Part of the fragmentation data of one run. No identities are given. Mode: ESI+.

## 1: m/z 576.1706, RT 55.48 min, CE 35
m/z (Th): 395.070 558.731 557.360 558.071
Int.: 100 47 17 7

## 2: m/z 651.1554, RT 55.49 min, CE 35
m/z (Th): 271.078 519.193 565.230 433.166 475.218 403.269 633.227
Int.: 100 62 5 4 3 3 2

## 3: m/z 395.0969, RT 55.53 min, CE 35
m/z (Th): 146.923 377.115 291.144 119.009 165.022 231.114 127.034
Int.: 100 16 14 5 5 4 2

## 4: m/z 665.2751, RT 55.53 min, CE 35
m/z (Th): 633.326 647.445 525.219 371.150 621.132 646.650 540.867 615.473 507.277 533.086
Int.: 100 50 18 17 16 15 12 11 9 7

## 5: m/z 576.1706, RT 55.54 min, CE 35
m/z (Th): 395.108 558.589 557.515 501.298 531.435 566.655 555.881 521.494
Int.: 100 50 25 3 3 2 2 2

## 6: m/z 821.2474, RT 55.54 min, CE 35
m/z (Th): 519.162 271.071 433.161 573.280 803.313 475.249 555.272 313.194 735.038
Int.: 100 88 10 6 4 3 2 2 2

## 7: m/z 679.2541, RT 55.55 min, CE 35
m/z (Th): 661.373 660.479 643.366 495.299 629.298 647.371
Int.: 100 16 10 8 4 3

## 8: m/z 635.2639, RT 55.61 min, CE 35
m/z (Th): 617.312 591.400 616.510 590.540 467.392 301.139 599.394 437.269 493.302 511.063
Int.: 100 69 26 14 12 5 3 3 3 3

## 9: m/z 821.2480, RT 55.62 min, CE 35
m/z (Th): 519.220 271.106 433.198 573.271 803.344 735.206 475.273 501.203
Int.: 100 87 10 8 3 3 3 2

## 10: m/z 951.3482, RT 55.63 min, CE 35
m/z (Th): 519.147 271.082 703.367 933.315 685.387 433.075 932.427 667.340 313.023 415.410
Int.: 100 40 13 11 9 5 4 3 3 3

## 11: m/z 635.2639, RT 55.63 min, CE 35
m/z (Th): 617.271 591.277 618.257 592.303 467.304 301.191 437.283 468.335 511.175 493.262
Int.: 100 68 32 21 10 4 4 4 3 2

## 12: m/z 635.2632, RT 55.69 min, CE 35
m/z (Th): 617.377 591.308 616.733 467.324 590.402 301.294 493.335 437.366 453.142 599.357
Int.: 100 74 43 16 15 6 4 3 2 2

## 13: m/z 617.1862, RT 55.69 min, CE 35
m/z (Th): 451.233 599.383 463.230 493.161 479.420 480.221 452.306 598.555 450.370 571.403
Int.: 100 92 88 64 45 39 35 31 18 15

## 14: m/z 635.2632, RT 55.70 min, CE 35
m/z (Th): 617.260 591.297 618.345 592.266 467.258 468.273 301.198 493.274 437.304
Int.: 100 65 31 18 10 4 3 3 2

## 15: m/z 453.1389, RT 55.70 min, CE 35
m/z (Th): 146.958 291.153 309.114 435.095 351.100 271.126 164.950 288.897 255.069 417.111
Int.: 100 86 19 17 11 8 7 7 5 4

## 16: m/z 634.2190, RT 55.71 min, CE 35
m/z (Th): 616.283 590.317 615.448 589.479 466.272 453.086 467.318 436.307 300.298 598.144
Int.: 100 60 24 19 10 7 6 4 3 2

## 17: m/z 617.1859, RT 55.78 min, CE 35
m/z (Th): 599.357 463.272 451.260 598.488 493.279 452.345 479.221 480.278 570.894 462.124
Int.: 100 100 89 47 39 38 37 29 16 16

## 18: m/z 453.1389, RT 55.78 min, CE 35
m/z (Th): 146.971 291.172 309.056 435.031 351.220 271.114 165.001 288.952 231.052 417.164
Int.: 100 78 17 16 8 7 7 6 4 3

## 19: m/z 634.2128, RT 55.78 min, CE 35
m/z (Th): 616.336 590.295 615.310 589.325 466.314 467.312 602.286 492.330 453.273
Int.: 100 56 24 19 10 6 3 3 2

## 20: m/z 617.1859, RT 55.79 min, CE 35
m/z (Th): 451.193 599.373 463.288 452.281 493.361 600.335 480.183 479.338 481.177 464.196
Int.: 100 80 59 55 43 40 40 33 21 15

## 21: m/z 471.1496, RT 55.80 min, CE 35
m/z (Th): 453.130 452.491 289.099 434.958 271.182 306.917 291.102 416.650
Int.: 100 25 10 8 6 4 4 2

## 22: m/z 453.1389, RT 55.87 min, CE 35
m/z (Th): 147.016 291.077 309.108 434.968 351.178 271.119 164.949 289.087 417.220 255.078
Int.: 100 81 22 18 10 8 8 7 4 3

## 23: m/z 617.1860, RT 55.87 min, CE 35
m/z (Th): 451.259 599.398 600.503 463.299 480.279 479.298 452.320 494.447 493.372 464.311
Int.: 100 98 96 50 42 38 37 35 32 30

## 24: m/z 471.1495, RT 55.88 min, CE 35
m/z (Th): 453.065 452.316 435.011 270.916 289.034 291.179 306.957
Int.: 100 12 9 8 8 3 3

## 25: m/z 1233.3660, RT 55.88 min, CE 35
m/z (Th): 912.722
Int.: 100

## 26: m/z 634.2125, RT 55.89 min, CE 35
m/z (Th): 616.357 453.158 590.453 452.510 615.590 291.147 270.922 466.396 589.460 598.267
Int.: 100 56 38 20 16 10 10 9 8 4

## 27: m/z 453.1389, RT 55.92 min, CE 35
m/z (Th): 146.985 291.093 309.157 435.111 351.127 165.062 271.046 288.997 255.109 417.182
Int.: 100 89 16 14 8 8 7 7 5 3

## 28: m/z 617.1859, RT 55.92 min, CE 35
m/z (Th): 599.460 600.502 463.252 493.130 452.372 480.375 317.197 479.414 465.264 573.465
Int.: 100 62 45 28 26 26 25 24 19 17

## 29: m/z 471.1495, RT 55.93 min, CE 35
m/z (Th): 453.047 452.369 270.944 289.032 435.127 306.977 291.113 416.912 434.257
Int.: 100 14 8 8 5 4 3 2 2

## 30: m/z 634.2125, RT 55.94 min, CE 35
m/z (Th): 616.341 615.245 590.357 453.278 589.565 452.523 466.236 273.042 431.962 434.807
Int.: 100 91 72 42 32 25 24 20 15 14

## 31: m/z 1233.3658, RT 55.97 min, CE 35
m/z (Th): 863.634 904.034
Int.: 100 72

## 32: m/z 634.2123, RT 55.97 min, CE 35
m/z (Th): 616.449 583.709 441.206 452.977 463.702 597.426 589.153 425.418 615.323 485.347
Int.: 100 40 21 17 17 17 16 16 15 14

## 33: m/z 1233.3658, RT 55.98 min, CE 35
m/z (Th): 676.129 971.258 1088.072 1216.734
Int.: 100 98 73 54

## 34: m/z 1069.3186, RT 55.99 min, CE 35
m/z (Th): 613.546 401.200 1050.405 891.646 905.060 861.308
Int.: 100 63 56 53 44 20

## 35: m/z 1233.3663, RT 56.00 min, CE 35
m/z (Th): 617.305
Int.: 100

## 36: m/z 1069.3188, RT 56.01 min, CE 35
m/z (Th): 1025.373 1051.637 893.560 966.925 886.814 546.135 1052.524 1055.230 1019.435 1037.435
Int.: 100 76 75 38 37 33 30 20 18 17

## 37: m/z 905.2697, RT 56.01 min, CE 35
m/z (Th): 453.251 887.065 435.223 291.233 309.266 869.194 599.316 741.271 705.190 273.168
Int.: 100 29 19 17 14 12 9 9 9 9

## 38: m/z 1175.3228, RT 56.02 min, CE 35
m/z (Th): 691.693 892.743 773.523 878.540 847.269 829.249
Int.: 100 51 33 27 26 19

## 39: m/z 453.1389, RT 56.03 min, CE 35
m/z (Th): 146.942 291.059 309.085 435.119 147.984 292.081 351.129 271.044 417.164 231.077
Int.: 100 51 12 12 11 11 10 9 5 5

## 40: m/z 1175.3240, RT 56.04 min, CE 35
m/z (Th): 999.172 1131.017
Int.: 100 21

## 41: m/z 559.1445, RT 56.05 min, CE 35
m/z (Th): 453.704 541.491 397.202 522.785 415.174 456.427 514.938 529.351 322.230 460.415
Int.: 100 87 33 19 15 15 15 15 14 12

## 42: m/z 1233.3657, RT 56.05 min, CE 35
m/z (Th): 1068.741 1147.419 903.977 781.453
Int.: 100 62 42 27

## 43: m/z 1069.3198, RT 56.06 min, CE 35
m/z (Th): 907.506 860.919 511.330 905.314 525.643 718.712 553.197 675.462 983.218 837.586
Int.: 100 76 58 45 42 37 33 32 27 25

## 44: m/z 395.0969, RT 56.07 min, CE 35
m/z (Th): 146.922 377.119 291.071 231.085 119.001 164.951 126.926
Int.: 100 13 11 6 5 4 3

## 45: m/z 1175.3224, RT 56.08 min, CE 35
m/z (Th): 1138.035 571.029 558.162 453.167 832.612 1121.409 1009.022
Int.: 100 38 33 21 18 17 14

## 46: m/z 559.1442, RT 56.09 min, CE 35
m/z (Th): 541.230 523.492 442.359 479.322 435.295 541.844 283.104 540.538 379.142 211.084
Int.: 100 91 78 46 41 38 32 31 30 20

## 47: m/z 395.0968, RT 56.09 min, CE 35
m/z (Th): 147.078 291.211 377.112 231.061 118.966 164.940 127.028
Int.: 100 12 11 8 4 4 3

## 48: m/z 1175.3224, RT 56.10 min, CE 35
m/z (Th): 1090.365 648.031 1039.875 977.296 1139.795 474.927 452.859 849.412 541.040 524.948
Int.: 100 75 73 66 59 48 30 23 18 14

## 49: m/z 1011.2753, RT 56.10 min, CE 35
m/z (Th): 910.467 772.417
Int.: 100 50

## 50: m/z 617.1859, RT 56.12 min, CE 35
m/z (Th): 599.536 453.197 434.970 452.303 598.754 571.384 463.166 451.248 585.577 433.910
Int.: 100 58 30 29 27 15 14 14 13 11

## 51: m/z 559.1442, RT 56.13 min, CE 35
m/z (Th): 541.454 528.569 500.148 394.696 235.010 508.864 513.428 435.486 523.191 397.413
Int.: 100 61 57 36 36 32 30 28 25 23

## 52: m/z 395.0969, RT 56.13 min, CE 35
m/z (Th): 146.966 377.228 291.108 231.101 119.029 165.067 127.007
Int.: 100 14 11 8 5 4 3

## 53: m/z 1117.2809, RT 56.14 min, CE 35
m/z (Th): 617.202 1048.347 1072.522 449.216 539.395 1084.310 792.355 1037.169 998.681 664.479
Int.: 100 27 21 18 16 12 10 9 9 6

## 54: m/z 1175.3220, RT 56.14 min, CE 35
m/z (Th): 475.119 750.357 1011.494 775.187 760.216 439.260 663.226 1160.435 834.459 786.037
Int.: 100 94 86 57 57 39 36 31 25 25

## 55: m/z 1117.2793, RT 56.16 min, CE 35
m/z (Th): 617.255 928.338 1071.544 1056.211 449.026 659.594 599.118
Int.: 100 76 65 33 29 25 21

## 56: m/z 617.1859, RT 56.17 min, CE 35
m/z (Th): 453.029 599.309 463.213 387.233 571.411 451.318 467.098 491.273 309.310 585.260
Int.: 100 97 73 31 22 22 20 20 19 15

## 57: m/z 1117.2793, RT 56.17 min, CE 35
m/z (Th): 1060.861 618.105 617.298 598.514 569.252 570.433 1067.696 587.318 667.108 1085.349
Int.: 100 99 90 39 35 34 32 31 30 27

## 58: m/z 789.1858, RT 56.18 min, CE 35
m/z (Th): 395.205 753.141 771.148 727.245 541.193 607.287 255.114 685.244 425.134 625.373
Int.: 100 56 32 26 24 22 21 21 18 15

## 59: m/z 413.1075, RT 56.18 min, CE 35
m/z (Th): 395.068 146.957 377.071
Int.: 100 5 2

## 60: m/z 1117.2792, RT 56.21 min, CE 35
m/z (Th): 449.293
Int.: 100

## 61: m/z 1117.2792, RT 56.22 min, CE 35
m/z (Th): 617.261 559.187 996.923 993.783 807.571 618.280 526.359 1099.719
Int.: 100 60 52 47 27 24 23 22

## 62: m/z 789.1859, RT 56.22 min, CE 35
m/z (Th): 395.065 753.195 771.190 727.242 607.257 685.173 541.203 377.171 255.036 625.333
Int.: 100 49 29 21 18 17 17 14 13 10

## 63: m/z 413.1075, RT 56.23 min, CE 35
m/z (Th): 395.082 146.941
Int.: 100 4

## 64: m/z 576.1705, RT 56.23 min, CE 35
m/z (Th): 395.121 359.107 558.810 255.141 557.939 165.103
Int.: 100 5 4 3 3 2

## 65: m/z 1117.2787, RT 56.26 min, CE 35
m/z (Th): 599.258 617.227 586.522 685.752 793.485 1100.212 588.405 618.554 754.478
Int.: 100 96 36 34 25 20 13 9 7

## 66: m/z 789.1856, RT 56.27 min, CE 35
m/z (Th): 395.127 753.146 771.069 727.232 607.142 685.306 625.155 377.190 541.262 231.004
Int.: 100 60 33 28 26 19 16 16 15 13

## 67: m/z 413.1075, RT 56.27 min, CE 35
m/z (Th): 395.065 147.073 377.110
Int.: 100 4 3

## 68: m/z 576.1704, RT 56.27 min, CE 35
m/z (Th): 395.250 558.541 255.111 359.071 557.740 165.002
Int.: 100 7 5 4 3 2

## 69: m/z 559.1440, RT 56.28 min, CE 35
m/z (Th): 541.907 542.760 502.472 511.386 451.506 496.211 468.301 531.531 292.134 429.030
Int.: 100 56 55 37 29 26 25 24 21 18

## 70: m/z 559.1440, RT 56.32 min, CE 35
m/z (Th): 396.063 543.450 542.271 456.546 541.457 391.369 349.947 498.275 378.240 506.709
Int.: 100 61 53 32 27 19 15 15 14 14

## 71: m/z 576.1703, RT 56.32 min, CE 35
m/z (Th): 395.286 394.686 359.056 558.608 557.859 255.036
Int.: 100 44 6 6 4 3

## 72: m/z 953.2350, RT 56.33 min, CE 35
m/z (Th): 519.114 935.312 342.099 934.493 295.294 433.320
Int.: 100 88 76 50 37 34

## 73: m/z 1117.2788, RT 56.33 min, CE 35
m/z (Th): 445.332 440.868 618.071 1059.741 1074.693 1082.711 619.510 1076.134
Int.: 100 84 63 54 44 38 24 13

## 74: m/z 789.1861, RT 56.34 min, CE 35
m/z (Th): 395.164 754.273 396.205 771.347 753.284 541.042 377.035 607.373 542.211 231.071
Int.: 100 61 36 29 28 25 24 20 17 17

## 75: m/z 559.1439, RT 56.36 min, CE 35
m/z (Th): 542.472 396.277 541.572 509.097 548.457 271.260 531.396 403.207 265.097 532.723
Int.: 100 99 78 65 46 41 40 26 25 24

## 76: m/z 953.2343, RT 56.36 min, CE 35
m/z (Th): 309.203 778.545 395.463 626.476 653.339 749.820 450.341 628.448 519.456
Int.: 100 68 54 50 43 42 33 19 14

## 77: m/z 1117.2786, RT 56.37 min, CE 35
m/z (Th): 866.274 617.460 970.372 600.046 888.051 524.566 520.235 815.532
Int.: 100 98 67 60 56 45 41 26

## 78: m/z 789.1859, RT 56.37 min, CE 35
m/z (Th): 395.117 754.173 753.093 541.245 396.153 685.342 255.062 625.345 771.147 425.236
Int.: 100 27 23 23 22 13 11 11 9 9

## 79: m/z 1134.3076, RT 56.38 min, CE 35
m/z (Th): 712.149 625.676 667.537 633.520 857.474 923.535 971.357
Int.: 100 93 74 42 33 29 27

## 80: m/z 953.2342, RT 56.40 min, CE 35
m/z (Th): 669.159 665.446 785.462 270.999
Int.: 100 79 35 29

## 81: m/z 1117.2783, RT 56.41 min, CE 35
m/z (Th): 600.424 1018.842 617.342 1072.491 1083.471 789.998 998.532 1036.709
Int.: 100 72 64 61 45 41 23 19

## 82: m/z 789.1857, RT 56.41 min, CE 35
m/z (Th): 395.147 753.127 607.251 541.126 377.101 727.173 685.143 771.148 396.191 255.120
Int.: 100 26 20 20 17 17 17 16 14 13

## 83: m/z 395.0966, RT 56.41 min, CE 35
m/z (Th): 146.968 147.959 377.141 291.105 118.981 231.032 378.212 164.976 126.917 292.108
Int.: 100 13 11 10 5 4 4 3 3 3

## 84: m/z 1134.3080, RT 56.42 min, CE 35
m/z (Th): 640.510 859.937 1115.715 857.610
Int.: 100 34 25 21

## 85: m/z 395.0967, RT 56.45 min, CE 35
m/z (Th): 146.937 148.013 378.157 291.163 377.155 292.068 232.123 119.033 126.955 164.980
Int.: 100 42 10 9 8 8 4 4 3 3

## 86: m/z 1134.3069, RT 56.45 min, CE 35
m/z (Th): 1115.633 667.240 529.658 479.557 633.088 902.200
Int.: 100 25 22 17 14 10

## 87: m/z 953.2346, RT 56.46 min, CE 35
m/z (Th): 753.573 288.142 359.526 921.685
Int.: 100 76 52 32

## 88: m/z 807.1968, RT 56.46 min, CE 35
m/z (Th): 789.567 588.511 633.573 631.278 762.580
Int.: 100 46 36 35 18

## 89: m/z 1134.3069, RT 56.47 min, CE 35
m/z (Th): 958.522 541.342 922.159 1062.718 709.782 1072.429 519.218 972.934
Int.: 100 40 22 18 18 13 13 8

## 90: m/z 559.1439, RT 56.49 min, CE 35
m/z (Th): 541.139 515.130 526.753 486.336 487.220 478.165 530.497 393.163
Int.: 100 31 25 25 17 14 14 7

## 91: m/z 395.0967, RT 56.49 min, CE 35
m/z (Th): 146.980 377.218 291.170 231.123 165.037 119.036 127.053
Int.: 100 12 12 8 4 4 3

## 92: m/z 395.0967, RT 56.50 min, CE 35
m/z (Th): 146.982 147.983 377.120 291.116 118.951 231.078 378.204 126.973 164.981 292.183
Int.: 100 13 11 10 4 4 4 3 3 3

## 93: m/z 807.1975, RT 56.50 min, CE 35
m/z (Th): 519.031 508.163 779.425
Int.: 100 90 48

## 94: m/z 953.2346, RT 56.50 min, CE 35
m/z (Th): 407.515
Int.: 100

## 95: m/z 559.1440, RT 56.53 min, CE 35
m/z (Th): 273.314 541.575 411.187 258.081 351.028 322.301 315.132 497.582 377.135
Int.: 100 95 74 64 64 37 33 27 21

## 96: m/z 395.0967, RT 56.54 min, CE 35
m/z (Th): 146.956 377.206 291.100 231.071 165.032 118.985 127.033
Int.: 100 12 12 7 6 4 3

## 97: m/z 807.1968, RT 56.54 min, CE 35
m/z (Th): 595.249 721.099 443.148 789.058 386.153
Int.: 100 71 53 42 23

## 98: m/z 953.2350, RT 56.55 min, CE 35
m/z (Th): 813.557 703.218 602.160 705.197 935.702 665.049 519.487 893.864
Int.: 100 69 36 32 31 28 20 12

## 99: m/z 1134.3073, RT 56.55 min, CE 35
m/z (Th): 954.604 937.883 387.169 1007.075 976.608 684.696 972.622 1091.604 869.705
Int.: 100 71 58 40 32 28 28 27 19

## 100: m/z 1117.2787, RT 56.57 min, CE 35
m/z (Th): 617.269 717.737 1042.460 1072.621 909.662 1100.837
Int.: 100 61 36 23 18 14

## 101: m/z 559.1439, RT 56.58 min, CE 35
m/z (Th): 541.379 507.987 455.956 512.777 542.252 511.365 410.361 525.555 396.432 307.094
Int.: 100 59 56 45 45 39 37 32 31 28

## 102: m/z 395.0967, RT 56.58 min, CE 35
m/z (Th): 146.928 377.207 291.177 231.131 165.088 119.030 127.028
Int.: 100 12 10 8 5 4 3

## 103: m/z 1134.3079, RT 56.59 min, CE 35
m/z (Th): 621.299 1048.674 974.662 1102.614 1049.559 631.584 342.395 603.289 952.258 576.142
Int.: 100 98 96 82 74 66 44 39 35 31

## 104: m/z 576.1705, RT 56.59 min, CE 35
m/z (Th): 395.205 394.456 558.522 491.186 255.104 368.239 531.587 269.834 414.462 532.302
Int.: 100 42 21 18 17 15 13 11 10 10

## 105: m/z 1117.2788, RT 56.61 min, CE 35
m/z (Th): 617.164 846.528 599.441 971.396
Int.: 100 57 40 25

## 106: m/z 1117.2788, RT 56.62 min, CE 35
m/z (Th): 617.081 745.890 599.347 979.115 1073.835 572.393 1100.203 918.937 939.617 867.581
Int.: 100 61 38 37 34 34 29 21 13 12

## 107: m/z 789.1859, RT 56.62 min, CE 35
m/z (Th): 395.157 753.256 771.089 727.248 607.264 541.112 685.225 425.137 377.138 231.002
Int.: 100 54 34 34 30 18 17 13 12 11

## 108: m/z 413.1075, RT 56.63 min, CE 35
m/z (Th): 395.047 147.014
Int.: 100 4

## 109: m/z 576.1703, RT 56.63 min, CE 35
m/z (Th): 559.310 395.119 396.273 405.102 238.102 519.370 421.167 558.176 264.820 501.444
Int.: 100 60 47 23 22 21 19 18 18 17

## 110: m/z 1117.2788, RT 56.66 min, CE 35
m/z (Th): 617.384 571.188 797.708 449.180 367.120 598.766 566.401 772.402 555.509 708.979
Int.: 100 36 26 25 24 19 16 13 12 11

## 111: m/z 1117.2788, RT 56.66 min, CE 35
m/z (Th): 617.417 618.359 600.384 449.763 762.221 926.273 1070.701 500.273
Int.: 100 70 18 15 12 5 5 4

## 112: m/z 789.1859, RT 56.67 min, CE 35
m/z (Th): 395.227 753.200 727.234 771.195 607.391 625.211 541.146 425.168 685.242 231.100
Int.: 100 72 33 29 19 18 15 14 13 12

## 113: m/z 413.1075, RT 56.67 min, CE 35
m/z (Th): 395.082 147.036 377.053
Int.: 100 4 2

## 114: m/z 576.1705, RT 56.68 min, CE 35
m/z (Th): 395.021 558.382 255.141 359.153
Int.: 100 11 3 2

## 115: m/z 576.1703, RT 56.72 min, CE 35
m/z (Th): 395.012 558.470 359.052 255.148 557.327
Int.: 100 10 4 3 3

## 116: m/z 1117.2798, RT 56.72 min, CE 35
m/z (Th): 617.249 618.168 449.359 1100.010 955.678 600.317 599.342 986.377 556.287 443.356
Int.: 100 54 34 30 20 18 18 12 11 8

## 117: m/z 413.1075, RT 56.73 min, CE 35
m/z (Th): 395.051 147.018
Int.: 100 5

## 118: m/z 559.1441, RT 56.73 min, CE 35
m/z (Th): 541.266 542.431 395.036 396.257 456.477 523.274 544.319 377.224 513.204 524.244
Int.: 100 94 33 30 24 20 15 14 14 13

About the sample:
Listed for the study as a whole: Petroselinum crispum, blank sample
Acquired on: LTQ-FT (Thermo Fisher Scientific)
Sample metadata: treatment: cultivation shelf grown, 15N labeled; cultivar: Paramount; tissue: shoot; organism: Petroselinum crispum
Project: LC-MS analysis of parsley
